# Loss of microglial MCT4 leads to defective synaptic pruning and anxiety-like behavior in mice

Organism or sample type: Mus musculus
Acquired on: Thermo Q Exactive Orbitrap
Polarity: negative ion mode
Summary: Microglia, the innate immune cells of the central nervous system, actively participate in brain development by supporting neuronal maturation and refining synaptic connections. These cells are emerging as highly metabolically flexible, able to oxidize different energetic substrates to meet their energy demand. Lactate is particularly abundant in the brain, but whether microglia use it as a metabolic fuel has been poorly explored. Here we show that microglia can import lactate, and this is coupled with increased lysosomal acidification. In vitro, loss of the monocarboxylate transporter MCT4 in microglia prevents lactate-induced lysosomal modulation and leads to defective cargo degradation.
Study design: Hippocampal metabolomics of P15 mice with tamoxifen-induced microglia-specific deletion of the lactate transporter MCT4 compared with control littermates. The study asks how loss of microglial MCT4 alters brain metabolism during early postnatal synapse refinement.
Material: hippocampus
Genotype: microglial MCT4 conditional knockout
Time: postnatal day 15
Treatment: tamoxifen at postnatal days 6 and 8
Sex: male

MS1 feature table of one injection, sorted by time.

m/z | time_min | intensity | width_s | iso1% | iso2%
301.873 | 3.78 | 2.5e4 | 2 | - | -
302.870 | 3.78 | 2.5e4 | 2 | - | -
99.970 | 3.79 | 7.5e4 | 4 | - | -
204.928 | 3.79 | 5.0e4 | 2 | - | -
161.888 | 3.79 | 4.9e4 | 7 | - | -
311.168 | 3.79 | 4.8e4 | 2 | - | -
162.887 | 3.79 | 4.7e4 | 8 | - | -
215.009 | 3.79 | 4.0e4 | 4 | - | -
496.787 | 3.79 | 3.3e4 | 2 | - | -
205.926 | 3.79 | 3.2e4 | 2 | - | -
224.947 | 3.79 | 3.0e4 | 2 | - | -
166.890 | 3.79 | 2.9e4 | 8 | - | -
458.824 | 3.79 | 2.8e4 | 2 | - | -
554.766 | 3.79 | 2.2e4 | 2 | - | -
354.061 | 3.79 | 2.2e4 | 3 | - | -
299.877 | 3.79 | 2.1e4 | 2 | - | -
293.898 | 3.79 | 2.0e4 | 3 | - | -
376.855 | 3.79 | 9.4e4 | 2 | 24 | -
294.895 | 3.79 | 6.7e4 | 3 | - | -
150.888 | 3.79 | 6.1e4 | 4 | - | -
237.915 | 3.79 | 5.8e4 | 4 | - | -
171.138 | 3.79 | 5.4e4 | 3 | - | -
478.293 | 3.79 | 5.4e4 | 4 | - | -
301.907 | 3.79 | 4.7e4 | 3 | - | -
177.948 | 3.79 | 4.4e4 | 5 | - | -
298.932 | 3.79 | 4.1e4 | 2 | - | -
552.770 | 3.79 | 3.6e4 | 2 | - | -
100.967 | 3.79 | 3.6e4 | 3 | - | -
136.885 | 3.79 | 3.5e4 | 7 | - | -
319.918 | 3.79 | 3.5e4 | 3 | - | -
256.922 | 3.79 | 3.2e4 | 4 | - | -
296.882 | 3.79 | 2.9e4 | 3 | - | -
160.888 | 3.79 | 2.9e4 | 8 | - | -
146.023 | 3.79 | 2.8e4 | 19 | - | -
142.977 | 3.79 | 2.7e4 | 4 | - | -
221.066 | 3.79 | 2.6e4 | 11 | - | -
494.791 | 3.79 | 2.4e4 | 3 | - | -
317.888 | 3.79 | 2.3e4 | 3 | - | -
534.760 | 3.79 | 2.1e4 | 2 | - | -
97.974 | 3.79 | 1.9e4 | 6 | - | -
291.902 | 3.79 | 1.6e4 | 2 | - | -
336.841 | 3.79 | 1.5e4 | 3 | - | -
524.277 | 3.79 | 1.4e4 | 4 | - | -
550.774 | 3.79 | 1.4e4 | 2 | - | -
834.528 | 3.79 | 1.4e4 | 5 | - | -
290.903 | 3.80 | 8.5e4 | 3 | - | -
164.888 | 3.80 | 7.6e4 | 7 | - | -
434.824 | 3.80 | 5.7e4 | 4 | - | -
204.903 | 3.80 | 5.1e4 | 19 | - | -
514.797 | 3.80 | 4.9e4 | 3 | 35 | 108
118.898 | 3.80 | 4.9e4 | 5 | - | -
296.937 | 3.80 | 4.8e4 | 3 | - | -
320.062 | 3.80 | 4.5e4 | 8 | - | -
202.945 | 3.80 | 3.2e4 | 3 | - | -
299.044 | 3.80 | 3.2e4 | 7 | - | -
202.902 | 3.80 | 3.2e4 | 23 | - | -
602.346 | 3.80 | 3.1e4 | 2 | - | -
472.797 | 3.80 | 3.0e4 | 3 | 44 | -
390.828 | 3.80 | 2.7e4 | 5 | - | -
317.922 | 3.80 | 2.4e4 | 5 | - | -
203.904 | 3.80 | 2.2e4 | 7 | - | -
136.990 | 3.80 | 2.2e4 | 19 | - | -
120.895 | 3.80 | 2.1e4 | 4 | - | -
314.893 | 3.80 | 2.0e4 | 3 | - | -
329.288 | 3.80 | 2.0e4 | 3 | - | -
274.888 | 3.80 | 1.9e4 | 2 | - | -
143.914 | 3.80 | 1.8e4 | 3 | - | -
302.051 | 3.80 | 1.7e4 | 7 | - | -
259.917 | 3.80 | 1.7e4 | 2 | - | -
168.042 | 3.80 | 1.7e4 | 5 | - | -
138.930 | 3.80 | 1.5e4 | 2 | - | -
186.899 | 3.80 | 1.5e4 | 3 | - | -
414.818 | 3.80 | 1.4e4 | 2 | - | -
372.862 | 3.80 | 7.6e4 | 5 | 29 | 92
236.870 | 3.80 | 7.4e4 | 39 | - | -
269.212 | 3.80 | 2.4e4 | 2 | - | -
152.885 | 3.80 | 2.0e4 | 4 | - | -
512.801 | 3.80 | 2.0e4 | 3 | - | -
185.154 | 3.80 | 1.8e4 | 3 | - | -
169.833 | 3.80 | 1.7e4 | 4 | - | -
294.941 | 3.80 | 1.5e4 | 4 | - | -
325.184 | 3.80 | 1.5e4 | 4 | - | -
271.228 | 3.80 | 1.4e4 | 2 | - | -
584.356 | 3.80 | 1.3e4 | 4 | - | -
482.730 | 3.80 | 1.2e4 | 2 | - | -
344.921 | 3.80 | 1.2e4 | 3 | - | -
284.267 | 3.80 | 1.2e4 | 6 | - | -
201.949 | 3.80 | 1.1e4 | 3 | - | -
432.828 | 3.81 | 3.9e4 | 5 | 33 | -
232.978 | 3.81 | 3.5e4 | 46 | - | -
138.018 | 3.81 | 3.3e4 | 3 | - | -
308.855 | 3.81 | 1.5e4 | 6 | - | -
282.252 | 3.81 | 1.5e4 | 6 | - | -
208.934 | 3.81 | 1.3e4 | 6 | - | -
556.325 | 3.81 | 1.1e4 | 4 | - | -
409.236 | 3.81 | 1.0e4 | 2 | - | -
138.979 | 3.82 | 2.7e4 | 10 | - | -
309.856 | 3.82 | 2.6e4 | 6 | - | -
310.854 | 3.82 | 2.4e4 | 6 | - | -
311.856 | 3.82 | 1.5e4 | 6 | - | -
314.857 | 3.82 | 1.5e4 | 5 | - | -
194.913 | 3.82 | 1.2e4 | 10 | - | -
239.871 | 3.82 | 7.9e4 | 14 | - | -
132.922 | 3.82 | 5.0e4 | 6 | - | -
199.169 | 3.82 | 4.8e4 | 2 | - | -
275.878 | 3.82 | 4.3e4 | 8 | - | -
312.856 | 3.82 | 4.0e4 | 5 | - | -
241.074 | 3.82 | 3.8e4 | 12 | - | -
125.899 | 3.82 | 3.4e4 | 4 | - | -
206.905 | 3.82 | 2.5e4 | 9 | - | -
297.243 | 3.82 | 2.4e4 | 3 | - | -
301.095 | 3.82 | 1.4e4 | 6 | - | -
363.034 | 3.82 | 1.2e4 | 6 | - | -
117.931 | 3.82 | 9.2e3 | 12 | - | -
134.889 | 3.83 | 7.6e4 | 6 | - | -
242.872 | 3.83 | 7.6e4 | 24 | - | -
234.819 | 3.83 | 6.8e4 | 6 | - | -
240.076 | 3.83 | 4.4e4 | 13 | - | -
452.835 | 3.83 | 3.8e4 | 5 | 25 | 42
176.894 | 3.83 | 2.7e4 | 8 | - | -
236.816 | 3.83 | 2.2e4 | 6 | - | -
94.982 | 3.83 | 2.0e4 | 5 | - | -
80.010 | 3.83 | 1.7e4 | 4 | - | -
288.929 | 3.83 | 1.4e4 | 19 | - | -
77.968 | 3.83 | 1.2e4 | 6 | - | -
157.005 | 3.83 | 1.1e4 | 24 | - | -
174.886 | 3.83 | 1.0e4 | 2 | - | -
279.232 | 3.83 | 8.8e3 | 6 | - | -
156.000 | 3.84 | 4.8e4 | 28 | - | -
430.833 | 3.84 | 2.9e4 | 5 | - | -
199.850 | 3.84 | 2.7e4 | 16 | - | -
306.857 | 3.84 | 2.3e4 | 6 | - | -
98.965 | 3.84 | 1.2e4 | 8 | - | -
146.027 | 3.84 | 1.2e4 | 5 | - | -
241.870 | 3.84 | 1.1e4 | 8 | - | -
262.818 | 3.84 | 1.1e4 | 4 | - | -
244.982 | 3.84 | 1.0e4 | 12 | - | -
450.839 | 3.84 | 3.1e4 | 7 | 37 | -
100.984 | 3.84 | 2.9e4 | 6 | - | -
156.004 | 3.84 | 2.1e4 | 26 | - | -
350.861 | 3.84 | 1.9e4 | 7 | - | -
227.040 | 3.84 | 1.5e4 | 7 | - | -
298.825 | 3.84 | 1.2e4 | 12 | - | -
526.314 | 3.84 | 1.1e4 | 2 | - | -
99.007 | 3.84 | 9.3e3 | 11 | - | -
151.039 | 3.84 | 8.7e3 | 4 | - | -
102.054 | 3.84 | 7.3e3 | 10 | - | -
218.852 | 3.85 | 7.0e4 | 17 | - | -
303.083 | 3.85 | 2.6e4 | 12 | - | -
240.081 | 3.85 | 2.4e4 | 11 | - | -
136.963 | 3.85 | 1.9e4 | 5 | - | -
452.781 | 3.85 | 1.9e4 | 7 | - | -
167.019 | 3.85 | 1.7e4 | 12 | - | -
218.857 | 3.85 | 1.6e4 | 15 | - | -
213.185 | 3.85 | 1.6e4 | 3 | - | -
239.936 | 3.85 | 1.1e4 | 10 | - | -
74.960 | 3.85 | 8.0e3 | 4 | - | -
216.944 | 3.85 | 7.4e3 | 4 | - | -
454.776 | 3.86 | 3.1e4 | 10 | - | -
255.900 | 3.86 | 1.7e4 | 6 | - | -
200.858 | 3.86 | 1.2e4 | 7 | - | -
184.985 | 3.86 | 1.1e4 | 13 | - | -
234.913 | 3.86 | 1.0e4 | 9 | - | -
259.818 | 3.86 | 1.0e4 | 12 | - | -
398.761 | 3.86 | 9.8e3 | 6 | - | -
372.808 | 3.86 | 6.5e4 | 15 | 32 | 48
376.799 | 3.86 | 2.5e4 | 10 | 39 | -
94.976 | 3.86 | 2.2e4 | 14 | - | -
235.819 | 3.86 | 1.9e4 | 6 | - | -
145.031 | 3.86 | 8.9e3 | 10 | - | -
125.927 | 3.86 | 8.9e3 | 7 | - | -
147.048 | 3.86 | 8.2e3 | 6 | - | -
319.837 | 3.86 | 7.4e3 | 10 | - | -
362.050 | 3.87 | 2.6e4 | 17 | - | -
179.883 | 3.87 | 5.5e3 | 7 | - | -
227.201 | 3.88 | 5.2e4 | 10 | 11 | -
297.827 | 3.88 | 4.5e4 | 12 | - | -
178.883 | 3.88 | 4.4e4 | 10 | - | -
136.963 | 3.88 | 2.8e4 | 3 | - | -
394.755 | 3.88 | 2.6e4 | 11 | 38 | -
125.899 | 3.88 | 2.3e4 | 2 | - | -
314.784 | 3.88 | 2.3e4 | 13 | - | -
377.013 | 3.88 | 2.0e4 | 10 | - | -
455.776 | 3.88 | 1.7e4 | 8 | - | -
252.924 | 3.88 | 1.5e4 | 8 | - | -
177.902 | 3.88 | 1.4e4 | 6 | - | -
332.877 | 3.88 | 1.2e4 | 7 | - | -
261.025 | 3.88 | 1.1e4 | 8 | - | -
139.937 | 3.88 | 1.1e4 | 7 | - | -
236.861 | 3.88 | 1.1e4 | 14 | - | -
154.927 | 3.88 | 1.1e4 | 9 | - | -
236.887 | 3.88 | 9.6e3 | 6 | - | -
260.818 | 3.88 | 9.5e3 | 15 | - | -
219.851 | 3.88 | 8.8e3 | 14 | - | -
277.820 | 3.88 | 7.5e3 | 5 | - | -
134.903 | 3.88 | 5.9e3 | 7 | - | -
135.030 | 3.88 | 1.9e4 | 3 | - | -
88.002 | 3.88 | 5.5e3 | 5 | - | -
317.837 | 3.89 | 9.3e3 | 13 | - | -
456.774 | 3.89 | 7.7e3 | 7 | - | -
